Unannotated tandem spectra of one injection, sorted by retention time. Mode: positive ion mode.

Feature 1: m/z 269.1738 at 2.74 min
209.1530 100
165.1633 70
269.1740 57
109.1008 39
163.1477 37
251.1636 32
123.1165 29
233.1531 25
205.1583 22
153.0906 22

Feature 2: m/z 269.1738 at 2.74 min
251.1543 100
233.1351 35
205.1411 16
209.1265 13
223.1418 12
189.1488 7
207.1450 7
179.1718 5
181.0892 4
151.1467 4

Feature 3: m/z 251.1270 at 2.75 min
233.1166 100
205.1217 66
149.0593 41
241.9867 5

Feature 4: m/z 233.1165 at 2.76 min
149.0594 100
205.1218 91
233.1169 19
121.0280 8

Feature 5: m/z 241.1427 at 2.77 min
223.1324 100
205.1218 95
177.1270 54
241.1423 32
195.1375 21
165.0906 17
139.0751 16
167.0699 15
149.1321 14
153.0543 14

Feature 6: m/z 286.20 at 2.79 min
269.1783 100
268.1922 51
240.1853 24
222.1758 6
230.1412 5
168.2157 4

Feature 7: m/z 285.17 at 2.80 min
267.1686 100
239.1631 76
229.0858 15
221.1548 12
249.1339 7
197.1338 6
183.0834 5
268.1430 4

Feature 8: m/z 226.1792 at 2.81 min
226.1797 100
208.1691 56
180.1743 52
163.1478 30
198.1848 22
181.1582 17
173.1320 8
209.1531 7
95.0850 6
121.1008 6

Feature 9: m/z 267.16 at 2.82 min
249.1213 100
221.1621 47
207.1310 25
231.1203 12
211.0334 10
205.2280 8
203.0735 7
183.1106 7
197.0194 7
179.1181 6

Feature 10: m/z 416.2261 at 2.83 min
216.0989 100
202.1013 79
399.2047 15
123.0900 11
398.2298 11
284.1917 8
298.1129 7
371.2708 5
359.1676 4

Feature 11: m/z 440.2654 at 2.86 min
423.2919 100
311.1274 13
198.9936 4

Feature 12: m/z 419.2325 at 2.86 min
307.1085 100
363.1708 89
251.0460 35
419.2323 5

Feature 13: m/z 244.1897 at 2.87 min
226.1796 100
146.0807 50
208.1691 39
180.1742 17
163.1475 13
198.1849 12
181.1576 6
227.1635 5

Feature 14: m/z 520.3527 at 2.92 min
475.2383 100
503.2959 26
419.1720 14
502.3745 5

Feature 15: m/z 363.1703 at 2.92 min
308.1118 100
251.0460 81
252.0494 72
307.1085 51
363.1701 11

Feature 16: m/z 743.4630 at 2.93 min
363.1707 100
419.2336 31
307.1077 19
417.2177 12
361.1538 5

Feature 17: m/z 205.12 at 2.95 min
205.1216 100
149.0593 90
121.0279 11
177.0904 7
177.0542 5

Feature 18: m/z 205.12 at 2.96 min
177.1384 100
187.1747 66
149.0499 49
163.1296 43
135.1096 16
188.1682 15
159.1995 13
161.1591 13
121.1144 7
109.0678 7

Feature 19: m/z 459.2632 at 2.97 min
403.2023 100
347.1396 25
459.2647 17

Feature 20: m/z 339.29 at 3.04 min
321.2325 100
265.2534 91
247.2657 54
255.1081 31
135.1083 28
283.1222 26
121.1092 22
279.1677 19
293.2704 18
303.2058 17

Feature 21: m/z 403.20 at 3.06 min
347.1703 100
385.3098 21
386.2729 21
348.1629 5

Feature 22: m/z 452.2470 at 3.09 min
435.3434 100
443.6910 38
434.3687 31
407.3450 10
113.0454 10
99.0500 9
433.3360 6
417.2141 6
396.1659 6
283.2566 5

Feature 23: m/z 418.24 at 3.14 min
401.3179 100
383.2825 41
409.8961 41
400.3772 39
351.3194 20
123.1076 16
113.1244 15
157.1811 12
373.2686 9
355.3608 9

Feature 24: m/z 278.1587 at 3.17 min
260.1525 100
243.0940 82
215.1508 68
261.1152 67
204.1518 66
115.1245 31
165.2081 24
169.1507 20
143.1552 19
125.0882 13

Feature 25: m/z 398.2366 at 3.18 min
380.2393 100
381.2549 82
363.2974 71
390.3822 29
353.2665 24
329.2517 21
295.1422 21
362.4329 19
160.1501 17
123.1540 9

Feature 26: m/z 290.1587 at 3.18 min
169.0855 100
227.1272 33
127.0749 26
167.1062 17
185.1166 17
273.1325 13
139.1113 12
101.0592 12
237.1115 9
290.1589 7

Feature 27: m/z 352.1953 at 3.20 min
334.2264 100
335.1411 32
97.1056 19
113.0921 17
289.1493 17
317.2251 14
131.1447 12
222.1516 11
123.0964 10
306.3538 9

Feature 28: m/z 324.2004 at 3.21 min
306.2284 100
307.2200 38
316.1862 36
289.1161 30
279.1390 19
278.2939 16
266.2598 12
288.1635 12
264.2653 8
101.1154 8

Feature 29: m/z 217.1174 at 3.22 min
217.1211 100
138.0910 95
98.0595 69
172.0966 45
111.0674 23
123.0801 20
175.1113 13
154.1224 12
199.1094 9
189.0893 9

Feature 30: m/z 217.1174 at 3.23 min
98.0829 100
187.0753 61
156.0886 59
138.1105 53
113.0612 42
83.0983 37
155.0735 34
172.1752 33
199.1302 21
111.0587 10

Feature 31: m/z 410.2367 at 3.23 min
392.2737 100
393.2592 35
123.0152 32
375.1765 30
141.0524 20
99.0115 19
97.0264 18
131.0018 17
115.0982 16
347.2194 12

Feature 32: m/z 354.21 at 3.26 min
336.2831 100
337.2768 19
294.3181 14
318.2372 13
319.2466 10
322.3198 10
296.3177 9
291.1503 7
309.3123 6
213.8356 5

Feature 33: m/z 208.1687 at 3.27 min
180.1742 100
126.0910 33
124.1117 20
138.1274 17
132.1015 16
98.0959 15
110.0960 14
163.1477 9
190.1583 9
107.0851 9

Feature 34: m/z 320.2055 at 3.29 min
303.1673 100
285.1074 56
302.2505 51
185.1105 34
113.1068 27
245.0606 20
139.1243 17
235.1384 15
227.1132 13
123.1447 12

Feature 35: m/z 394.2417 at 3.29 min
376.3013 100
377.2200 61
318.1928 27
359.2196 13
99.1205 12
358.2408 11
375.3587 11
123.0566 10
209.2032 9
349.2951 7

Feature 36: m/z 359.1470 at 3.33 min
251.0756 100
267.0783 52
341.1107 39
249.0377 35
126.9719 29
91.0424 27
145.0384 20
97.0201 13
231.1263 8
219.0563 7

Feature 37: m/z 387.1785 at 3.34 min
105.0517 100
281.0529 41
127.0227 16
263.0358 14
265.0775 9
187.0899 7
369.1903 7
119.0372 7
145.0645 6
233.1299 5

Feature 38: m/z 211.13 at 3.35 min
193.1112 100
147.0956 37
175.0928 15
151.0937 11
169.0879 8
165.1095 7
153.0678 5
194.1383 4

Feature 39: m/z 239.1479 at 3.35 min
133.0523 100
221.1393 58
177.1188 31
89.0782 31
151.1036 11
195.1387 9
193.1515 8
203.1518 7
181.0823 7
179.1373 6

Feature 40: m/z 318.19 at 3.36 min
301.1390 100
283.0912 30
300.3250 29
113.0349 23
290.2680 23
99.0794 13
255.1925 11
157.0691 11
97.1093 9
183.1775 9

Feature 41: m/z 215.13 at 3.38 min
97.0632 100
197.1676 51
123.0914 46
198.1393 22
121.1026 16
181.1513 16
187.1592 12
157.1199 10
183.1950 10
169.1793 8

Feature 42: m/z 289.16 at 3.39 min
271.2073 100
272.1914 48
261.2439 39
106.1431 26
289.1580 14
231.2049 13
243.2115 12
227.2198 12
149.0892 11
107.1277 11

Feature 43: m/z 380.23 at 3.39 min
335.2152 100
268.1756 97
296.1594 44
362.2321 28
97.0641 24
123.0796 21
131.0696 17
334.2112 13
99.0432 13
320.2285 12

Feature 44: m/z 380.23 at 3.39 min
362.2304 100
335.2926 29
268.1357 27
363.2657 22
345.1627 18
123.1241 12
334.3574 12
371.4548 12
348.1840 10
296.0683 8

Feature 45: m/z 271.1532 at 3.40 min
253.1589 100
113.0219 43
171.0973 28
254.1602 26
239.1615 24
211.0698 17
235.2286 15
225.1704 15
137.0919 10
123.1611 9

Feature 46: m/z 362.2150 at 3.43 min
345.1850 100
344.1617 95
327.2199 19
113.0565 13
99.1049 12
115.0895 12
354.2268 12
97.1230 12
123.0860 10
157.0329 10

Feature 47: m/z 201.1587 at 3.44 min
74.0633 100
183.1779 100
138.1586 67
171.1568 63
156.1657 39
184.2213 33
168.1634 20
173.1439 20
155.1262 13
102.1001 13

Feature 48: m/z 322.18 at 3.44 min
304.2529 100
277.2455 90
287.2269 62
305.2063 46
276.2879 11
97.1355 11
123.0602 10
271.2026 9
286.3319 9
294.1925 8

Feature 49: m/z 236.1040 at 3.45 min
159.0875 100
219.1177 74
218.1548 49
160.0826 12
217.1721 11
138.1837 10
173.1654 7
208.2087 7
178.2079 5
190.2227 5

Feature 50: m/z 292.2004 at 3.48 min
292.1976 100
275.1490 69
209.1646 48
274.1772 39
131.0571 30
210.0884 21
169.0841 9
218.1843 7
257.2126 6
145.1571 5

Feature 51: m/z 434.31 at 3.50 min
417.2698 100
416.2810 50
399.2219 20
426.3961 13
376.3044 12
123.1485 8
389.2769 7
334.7111 7
99.0983 6
97.1253 5

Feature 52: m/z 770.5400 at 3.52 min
753.5338 100
752.6005 38
735.6232 18
740.6551 14
394.3031 13
376.2461 9
378.2728 8
738.4875 6
734.7711 6
393.3065 6

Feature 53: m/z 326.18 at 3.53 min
309.1513 100
221.1156 31
133.0526 17
177.0906 5

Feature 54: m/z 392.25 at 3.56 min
308.1959 100
392.2530 49
374.2426 49

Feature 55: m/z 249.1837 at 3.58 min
231.1668 100
149.0770 51
175.1452 25
221.1462 21
203.1426 21
135.0670 21
193.1524 13
189.1260 12
127.0993 12
179.1349 9

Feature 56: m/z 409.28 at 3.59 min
392.2840 100
391.2907 53
293.2073 27
309.2556 13
292.2349 11
333.3689 9
123.1403 6
373.3457 5
308.2267 5
361.4243 4

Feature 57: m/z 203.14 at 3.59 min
74.0731 100
185.1084 67
155.1219 54
161.1100 32
102.0650 24
140.1435 19
157.0874 18
113.1497 14
145.1549 12
147.1437 12

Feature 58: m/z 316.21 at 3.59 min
316.2109 100
216.1226 14
102.0909 13
176.0915 4
123.1165 3
184.1692 1
159.0646 1

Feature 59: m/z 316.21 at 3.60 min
216.1271 100
102.1260 69
299.2041 67
298.2005 32
281.1868 21
123.1192 16
176.1178 14
184.2083 13
260.1769 9
284.1263 6

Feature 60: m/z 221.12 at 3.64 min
99.0282 100
203.1275 99
165.0367 36
179.0908 22
193.1718 21
161.1063 17
163.0625 17
149.0134 17
175.1216 11
133.1345 10

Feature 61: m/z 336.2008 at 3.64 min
252.1334 100
318.1806 22

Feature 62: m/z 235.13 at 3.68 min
217.0873 100
113.0444 42
167.0506 24
189.2144 9
179.0800 7
175.1929 7
193.1242 6
177.1799 6
207.1222 5

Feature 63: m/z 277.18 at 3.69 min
221.1371 100
259.1557 59
203.1068 12
249.1402 9
149.0646 6
235.1777 6
231.1087 6
219.1217 5
260.1419 5
165.0743 5

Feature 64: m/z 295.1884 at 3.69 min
277.2274 100
149.1433 27
259.2356 16
221.1580 13
179.1422 12
249.1641 12
159.1293 12
137.1162 11
177.1273 10
237.1634 9

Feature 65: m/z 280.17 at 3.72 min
206.0703 100
262.2548 64
263.1744 61
145.1003 49
205.1106 35
89.0550 27
151.0197 16
150.0684 15
149.0017 14
207.1142 14

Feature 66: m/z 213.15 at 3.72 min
195.1224 100
138.1263 43
185.0933 36
167.0462 24
153.1121 21
177.1315 11
155.0192 9
139.0470 8
196.2428 5
181.1869 5

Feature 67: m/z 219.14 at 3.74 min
201.1329 100
149.0719 34
191.1150 26
177.1355 23
161.1057 21
135.0750 19
175.0969 14
173.1843 13
163.1283 13
159.1618 8

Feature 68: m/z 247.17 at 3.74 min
229.1160 100
191.1118 86
219.1088 29
189.1268 22
149.0500 19
201.1077 19
177.1004 17
187.0397 14
205.1111 13
203.1093 10

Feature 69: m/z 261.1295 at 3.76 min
243.1364 100
215.0912 41
203.1717 23
205.2099 22
233.1013 20
219.1581 14
139.0787 14
149.0676 13
217.2161 13
244.0322 13

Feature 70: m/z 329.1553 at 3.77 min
255.1067 100
197.0760 57
183.0695 33
137.0175 28
253.0168 22
181.0858 17
195.0862 16
269.1564 14
122.9981 13
250.9828 12

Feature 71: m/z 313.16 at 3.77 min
181.1100 100
255.1293 59
195.0932 55
183.0659 32
295.1768 22
137.0272 19
197.1078 18
239.1569 18
123.1338 17
253.1537 16

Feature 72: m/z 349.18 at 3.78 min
291.1283 100
331.1639 63
289.1367 41
249.2139 26
261.2275 16
275.1436 16
303.0897 16
235.1870 13
317.1359 10
193.1480 10

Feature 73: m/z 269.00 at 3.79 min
104.9917 100
186.9948 29
181.0830 5

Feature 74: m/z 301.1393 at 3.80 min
301.1410 100
213.1084 2
219.0962 1
245.0787 1
164.9190 1
139.0728 1
269.1369 1
104.9197 1
188.8500 1

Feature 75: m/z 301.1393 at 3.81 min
283.2003 100
213.2359 50
219.0720 48
269.1748 45
245.2083 35
241.0693 32
255.2239 29
197.1633 25
284.1613 22
243.2705 20

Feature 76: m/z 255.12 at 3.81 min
255.1195 100
181.0831 62
123.0412 20
104.9918 8
137.0570 5
138.0647 4
197.0780 4
195.1372 3
197.1143 3
237.1844 3

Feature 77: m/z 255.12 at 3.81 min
181.1025 100
123.0303 54
237.1206 53
137.0130 41
195.1158 21
187.0882 11
197.1048 11
223.2487 9
138.0941 8
172.9989 7

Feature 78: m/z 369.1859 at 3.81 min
309.1939 100
295.1705 71
237.1117 55
287.1468 46
197.1105 32
235.1117 25
177.0642 22
181.0561 21
351.2299 19
311.0718 16

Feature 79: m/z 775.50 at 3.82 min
399.2433 100
398.2398 58
400.2461 56

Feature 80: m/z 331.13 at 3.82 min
249.0269 100
313.2624 73
271.2002 69
253.0694 54
255.1035 43
257.2871 34
273.1872 23
197.1702 22
198.2429 21
275.1864 21

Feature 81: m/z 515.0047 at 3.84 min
186.9948 100
268.9975 47
104.9917 34

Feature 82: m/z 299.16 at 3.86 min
299.1585 100
135.0025 22
217.0804 17
217.1168 9
225.1456 7
167.1038 6
183.0623 5
255.1319 5
123.0415 3
139.0726 3

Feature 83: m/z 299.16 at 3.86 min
217.0328 100
167.0623 38
281.1582 28
225.1479 26
239.1726 20
267.0622 15
211.1550 13
135.0431 13
123.0914 11
181.2249 11

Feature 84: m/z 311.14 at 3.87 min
181.0830 100
237.1091 59
123.0412 59
251.1247 37
193.0832 25
253.1400 24
137.0568 23
251.1614 23
179.0675 20
195.0986 19

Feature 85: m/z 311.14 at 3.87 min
251.1389 100
181.0839 75
237.1281 60
293.2064 54
253.1364 39
123.0398 37
223.1664 27
193.1016 25
179.0524 23
137.0507 23

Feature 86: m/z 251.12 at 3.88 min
193.0830 100
233.1161 38
205.1217 14
149.0593 11
163.1088 5
123.0800 4
178.0853 4

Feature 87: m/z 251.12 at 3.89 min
233.0938 100
193.0409 39
123.0679 12
209.1949 7
191.1247 7
163.0998 5
215.1452 5
195.0885 5
175.0929 5
205.1396 4

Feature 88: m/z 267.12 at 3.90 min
249.2503 100
193.0394 70
209.1154 65
179.1244 42
197.0787 38
207.1533 22
123.0665 16
153.1190 14
169.1333 12
231.1219 12

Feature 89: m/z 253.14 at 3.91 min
235.1579 100
195.0779 37
179.0523 20
123.0382 19
193.0948 17
217.2050 15
165.1361 13
221.1267 13
183.0717 11
197.1624 9

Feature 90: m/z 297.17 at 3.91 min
195.0985 100
227.1246 74
297.1663 36
165.0880 34
181.0832 11
151.0722 10
183.0623 7

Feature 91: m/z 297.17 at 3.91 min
227.1178 100
279.2143 32
195.0757 19
179.1383 16
196.0994 12
181.1486 12
165.0777 8
223.1325 7
265.1466 7
237.1211 6

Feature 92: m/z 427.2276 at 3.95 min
427.2304 100
295.1509 29
306.8508 28
235.1301 28
353.1928 26
181.0831 20
367.2399 20
255.1198 19
123.0412 16
164.9201 16

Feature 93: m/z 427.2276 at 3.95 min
367.2986 100
353.2200 68
410.2660 64
295.1909 62
255.1461 45
235.1631 41
293.2343 26
195.1185 26
237.1697 22
181.1201 22

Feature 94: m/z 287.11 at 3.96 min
269.1516 100
213.0527 68
155.0238 55
204.9882 52
270.2430 46
139.1716 44
255.2114 43
197.0738 34
195.1143 29
137.1298 28

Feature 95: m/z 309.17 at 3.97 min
291.2069 100
221.1957 68
253.1606 67
249.1321 62
251.0746 52
277.1375 37
235.0700 30
193.1570 21
263.1864 19
227.0178 16

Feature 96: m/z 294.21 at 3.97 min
221.1164 100
203.1057 42
264.9921 38
210.1311 28
236.1332 26
211.1138 25
209.1295 23
213.0216 17
161.0957 16
266.9706 14

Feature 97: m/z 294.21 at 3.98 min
277.1406 100
221.1088 99
276.3148 28
237.1510 10
235.1338 8
236.2155 6
238.1779 6
210.1599 4

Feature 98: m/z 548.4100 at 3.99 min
171.1543 100
173.1368 91
172.1382 70
376.2675 60
377.2507 56

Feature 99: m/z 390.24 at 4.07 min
306.2395 100
307.1850 18
223.1256 5
362.3109 5

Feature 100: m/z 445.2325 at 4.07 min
445.2384 100
195.0986 44
253.1402 41
181.0830 37
371.2050 36
313.1617 34
239.1243 24
385.2554 18
313.1971 16
183.0623 15

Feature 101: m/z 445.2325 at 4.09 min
429.1036 100
371.2585 93
313.1375 66
195.0896 49
385.3608 40
253.1470 38
181.1137 28
428.4441 26
311.3140 24
427.3473 23

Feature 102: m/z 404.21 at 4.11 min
387.2325 100
359.1437 74
386.1324 28
376.4507 13
188.1793 12
341.1850 10
187.1608 8
372.2008 7
369.2482 6
170.9343 6

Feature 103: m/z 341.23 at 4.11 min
195.0983 100
271.1505 29
341.2266 24
165.0878 19
277.1766 8
209.0779 6
91.0535 5
309.2031 5
281.0985 4

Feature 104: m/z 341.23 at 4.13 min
271.2361 100
195.1505 48
323.3058 17
209.1100 10
277.2517 10
267.2176 9
193.1020 9
281.1317 7
309.2512 7
253.1767 7

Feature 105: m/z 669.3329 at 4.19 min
295.2573 100
652.3877 96
651.5317 45
339.9762 41
277.2733 6

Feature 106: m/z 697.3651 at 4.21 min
680.2297 100
323.2652 92
339.9526 28
305.3020 21
209.2209 4

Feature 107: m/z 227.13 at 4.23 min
209.1285 100
169.0916 86
191.1953 30
181.0851 20
210.2172 19
163.1795 10
153.0670 9
123.1283 8
139.1703 7
167.1851 6

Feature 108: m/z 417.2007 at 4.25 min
399.2112 100
400.3182 85
329.1029 44
361.2538 34
285.0785 28
195.0377 26
343.3689 23
193.1283 21
373.1392 21
326.9916 17

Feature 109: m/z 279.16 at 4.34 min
205.0810 100
261.1686 32
149.0075 22
221.0652 13
233.1815 6

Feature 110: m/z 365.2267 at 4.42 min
347.2748 100
348.2454 32
293.2227 16
305.2903 12
333.2420 8
233.2310 7
335.2566 7
319.3497 7
295.3298 7
140.1511 7

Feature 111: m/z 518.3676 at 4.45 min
143.1174 100
142.1585 44
143.1619 18

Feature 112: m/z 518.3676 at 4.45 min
143.0841 100
142.1543 24
501.1840 14
509.8461 8

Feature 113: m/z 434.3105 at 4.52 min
376.2864 100
417.3924 51
425.8879 50
416.4241 46
293.7486 18
337.9033 15
399.3658 15
381.9459 12
334.3575 11
271.7108 9

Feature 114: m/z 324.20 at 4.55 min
255.1519 100
306.1577 57
307.2583 31
289.2087 25
211.1242 21
209.1287 17
152.1790 15
173.1194 13
279.2449 13
267.2567 12

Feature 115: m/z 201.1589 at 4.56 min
138.1451 100
183.0913 71
156.1771 62
171.1172 38
184.2230 34
123.1365 29
102.0977 25
173.1627 22
99.0676 13
58.0761 12

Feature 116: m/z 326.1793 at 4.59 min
309.1266 100
221.0831 30
133.0931 19
255.1084 7

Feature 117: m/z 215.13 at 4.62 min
97.1066 100
123.0944 44
197.0985 27
181.1784 18
121.1160 16
155.0912 12
156.1313 10
157.0625 9
74.0960 9
187.1974 8

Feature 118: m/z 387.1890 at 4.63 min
105.0842 100
255.1064 58
331.1766 55
281.1083 43
313.1743 32
171.1437 29
195.0979 27
183.0397 18
126.9968 16
263.0940 15

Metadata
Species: Homo sapiens
Mass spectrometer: LTQ Orbitrap Velos
Study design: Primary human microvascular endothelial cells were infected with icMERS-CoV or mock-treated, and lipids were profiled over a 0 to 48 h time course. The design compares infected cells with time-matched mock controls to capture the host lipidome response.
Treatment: mock infection
Material: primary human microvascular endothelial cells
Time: 12 h
Method: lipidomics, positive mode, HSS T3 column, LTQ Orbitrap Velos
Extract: MPLEx chloroform phase (lipids)
Title: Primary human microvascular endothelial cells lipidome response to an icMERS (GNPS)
